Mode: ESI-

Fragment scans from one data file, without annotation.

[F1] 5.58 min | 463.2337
463.234 100

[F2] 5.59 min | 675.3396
675.339 100

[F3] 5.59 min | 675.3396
75.039 27
75.045 52
202.079 94
359.175 28
470.260 29
484.278 56
612.351 100

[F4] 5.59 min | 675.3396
202.079 15
612.334 20
675.337 100

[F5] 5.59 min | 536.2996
536.300 100

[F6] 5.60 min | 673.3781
610.383 100

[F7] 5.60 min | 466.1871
466.187 100

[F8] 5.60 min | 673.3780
202.079 12
341.220 10
610.383 30
673.374 100

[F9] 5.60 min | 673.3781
610.382 28
673.375 100

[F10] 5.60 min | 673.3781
466.187 15
467.190 5
673.378 100

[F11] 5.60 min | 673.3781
202.079 11
610.382 65
673.378 100

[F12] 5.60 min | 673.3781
140.005 19
202.079 10
299.173 14
566.357 26
610.383 33
673.378 100
